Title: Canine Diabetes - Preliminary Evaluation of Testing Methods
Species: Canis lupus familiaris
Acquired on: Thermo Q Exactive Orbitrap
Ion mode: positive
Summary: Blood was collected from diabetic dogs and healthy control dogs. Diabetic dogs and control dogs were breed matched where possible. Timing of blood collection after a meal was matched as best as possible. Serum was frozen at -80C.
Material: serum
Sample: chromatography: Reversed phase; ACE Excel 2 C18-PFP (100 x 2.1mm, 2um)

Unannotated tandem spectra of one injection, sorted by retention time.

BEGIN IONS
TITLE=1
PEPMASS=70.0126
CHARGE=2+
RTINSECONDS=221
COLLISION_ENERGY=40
56.965 100
67.510 35
76.515 44
85.520 3
END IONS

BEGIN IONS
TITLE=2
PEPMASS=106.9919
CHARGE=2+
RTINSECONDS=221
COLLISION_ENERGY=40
56.965 12
60.958 21
68.952 3
78.997 5
79.054 16
88.953 39
88.990 4
97.008 100
125.012 7
END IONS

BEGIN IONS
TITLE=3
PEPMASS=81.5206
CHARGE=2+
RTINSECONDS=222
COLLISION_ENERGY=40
56.965 100
58.505 4
60.958 15
67.510 34
69.507 6
76.515 53
78.512 6
85.521 8
END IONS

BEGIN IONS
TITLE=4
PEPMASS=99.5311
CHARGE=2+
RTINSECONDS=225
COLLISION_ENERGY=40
56.965 100
58.505 6
67.510 39
72.045 9
76.515 52
77.013 5
78.997 3
79.018 26
83.013 3
85.521 15
88.023 38
97.008 20
97.029 3
END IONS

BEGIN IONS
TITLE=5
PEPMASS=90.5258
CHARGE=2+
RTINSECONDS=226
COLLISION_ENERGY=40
56.965 100
58.505 8
67.510 47
76.515 46
79.018 10
85.520 7
88.023 11
END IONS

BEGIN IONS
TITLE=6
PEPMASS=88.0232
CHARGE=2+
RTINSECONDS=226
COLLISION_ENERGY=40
56.965 100
58.505 6
67.510 40
76.515 52
79.018 8
85.521 8
88.023 10
END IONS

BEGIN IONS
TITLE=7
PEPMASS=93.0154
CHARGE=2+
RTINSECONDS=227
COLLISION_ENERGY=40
56.965 95
57.034 8
60.958 100
62.990 5
67.510 7
69.507 43
75.026 8
78.512 46
81.000 5
81.013 6
84.960 38
85.520 5
87.517 5
90.020 6
91.010 4
100.016 4
102.970 7
120.981 5
END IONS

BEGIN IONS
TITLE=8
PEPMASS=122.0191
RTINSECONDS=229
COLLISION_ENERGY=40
56.965 25
61.040 17
84.960 100
85.963 4
97.008 17
99.003 3
102.970 28
105.003 7
122.019 37
END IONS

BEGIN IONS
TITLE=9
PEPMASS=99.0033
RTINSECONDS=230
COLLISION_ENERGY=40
56.965 100
71.049 4
78.997 4
79.018 23
88.023 27
97.008 28
97.029 4
99.003 15
END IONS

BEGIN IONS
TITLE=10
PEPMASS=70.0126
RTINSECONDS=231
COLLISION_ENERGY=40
56.965 100
67.510 31
END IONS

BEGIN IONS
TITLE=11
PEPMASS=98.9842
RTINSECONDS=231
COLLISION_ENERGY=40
56.965 100
71.049 5
72.044 5
78.997 6
79.018 22
88.023 28
97.008 34
97.029 4
98.984 71
END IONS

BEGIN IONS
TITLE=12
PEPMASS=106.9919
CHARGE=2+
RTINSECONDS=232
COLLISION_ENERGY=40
56.965 11
60.958 14
71.929 4
78.997 11
79.054 17
82.071 4
88.953 27
92.077 3
97.008 100
97.549 3
124.974 13
125.012 6
125.960 6
END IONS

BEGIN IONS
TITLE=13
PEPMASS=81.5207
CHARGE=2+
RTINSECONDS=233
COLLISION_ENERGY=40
56.965 100
60.958 15
67.510 37
69.507 7
76.515 54
78.512 6
85.521 8
97.008 3
END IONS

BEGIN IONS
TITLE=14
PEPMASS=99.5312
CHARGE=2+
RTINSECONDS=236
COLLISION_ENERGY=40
56.965 100
58.505 6
67.510 49
70.013 3
71.049 3
72.044 10
76.515 54
77.013 4
78.997 3
79.018 25
85.521 14
88.023 34
97.008 16
END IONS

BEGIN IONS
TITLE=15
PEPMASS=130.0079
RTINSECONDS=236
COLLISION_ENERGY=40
55.055 4
56.965 27
84.045 4
84.960 100
88.953 8
97.008 45
102.970 24
120.024 4
120.981 12
125.012 3
END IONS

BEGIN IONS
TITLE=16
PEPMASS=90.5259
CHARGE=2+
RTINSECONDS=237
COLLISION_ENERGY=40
56.965 100
58.505 7
67.510 41
76.515 52
79.018 10
85.521 10
88.023 10
END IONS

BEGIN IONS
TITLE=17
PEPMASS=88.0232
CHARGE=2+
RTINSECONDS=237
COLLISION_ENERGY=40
56.965 100
58.505 6
67.510 40
76.515 47
79.018 8
85.521 9
88.023 10
END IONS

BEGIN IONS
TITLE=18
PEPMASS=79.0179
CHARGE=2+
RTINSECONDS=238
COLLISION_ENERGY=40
56.965 100
58.505 6
67.510 33
76.515 46
85.521 8
END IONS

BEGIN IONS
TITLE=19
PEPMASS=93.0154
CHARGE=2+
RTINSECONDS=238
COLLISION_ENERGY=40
52.892 5
56.965 93
57.034 10
60.958 100
61.394 5
64.955 5
69.507 32
75.026 20
76.515 5
78.512 56
81.014 7
84.960 43
87.517 8
90.019 6
91.010 10
100.016 6
102.970 6
114.673 5
END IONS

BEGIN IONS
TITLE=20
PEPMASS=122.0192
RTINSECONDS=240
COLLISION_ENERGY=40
56.965 21
61.040 21
84.960 100
95.049 3
97.008 16
99.003 3
102.970 28
105.003 7
122.019 37
END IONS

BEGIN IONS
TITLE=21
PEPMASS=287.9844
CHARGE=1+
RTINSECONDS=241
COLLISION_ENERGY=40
56.965 76
182.997 25
201.007 100
219.018 28
264.968 8
282.979 37
END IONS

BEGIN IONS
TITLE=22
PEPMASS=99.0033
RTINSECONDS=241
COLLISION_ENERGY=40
56.965 100
71.049 5
72.044 4
78.997 5
79.018 25
88.023 29
97.008 25
99.003 18
END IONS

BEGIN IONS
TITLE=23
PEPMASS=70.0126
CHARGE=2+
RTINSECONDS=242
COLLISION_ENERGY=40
56.965 100
67.510 43
76.515 46
85.521 4
END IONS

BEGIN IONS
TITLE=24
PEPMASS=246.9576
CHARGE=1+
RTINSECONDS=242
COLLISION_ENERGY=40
51.358 53
56.965 100
79.474 55
103.466 60
201.006 70
END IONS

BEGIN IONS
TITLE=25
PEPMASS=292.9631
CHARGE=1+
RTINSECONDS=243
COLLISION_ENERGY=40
56.965 100
84.960 34
201.007 91
219.017 35
240.217 18
261.997 17
282.980 68
END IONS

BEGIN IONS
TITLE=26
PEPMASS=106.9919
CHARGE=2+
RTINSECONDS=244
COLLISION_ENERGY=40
56.965 6
60.958 16
78.997 12
79.054 17
88.953 24
97.008 100
125.012 10
125.961 3
END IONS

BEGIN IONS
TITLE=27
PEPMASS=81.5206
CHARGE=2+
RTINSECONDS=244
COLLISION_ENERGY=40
56.965 100
58.505 4
60.958 18
67.510 43
69.507 6
76.515 59
78.512 10
85.520 13
END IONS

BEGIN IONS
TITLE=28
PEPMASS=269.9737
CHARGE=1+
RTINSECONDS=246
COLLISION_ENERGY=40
56.965 100
83.919 16
180.796 17
182.010 20
189.013 34
198.089 23
201.007 74
219.017 22
242.098 20
END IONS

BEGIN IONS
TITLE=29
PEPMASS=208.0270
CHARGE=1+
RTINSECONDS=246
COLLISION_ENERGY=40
63.591 84
73.651 81
84.959 94
88.128 70
116.966 100
117.530 66
169.130 71
END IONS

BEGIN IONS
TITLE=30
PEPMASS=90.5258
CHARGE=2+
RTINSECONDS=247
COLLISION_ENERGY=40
56.965 100
58.505 7
67.510 41
76.515 51
79.018 8
85.520 10
88.023 12
END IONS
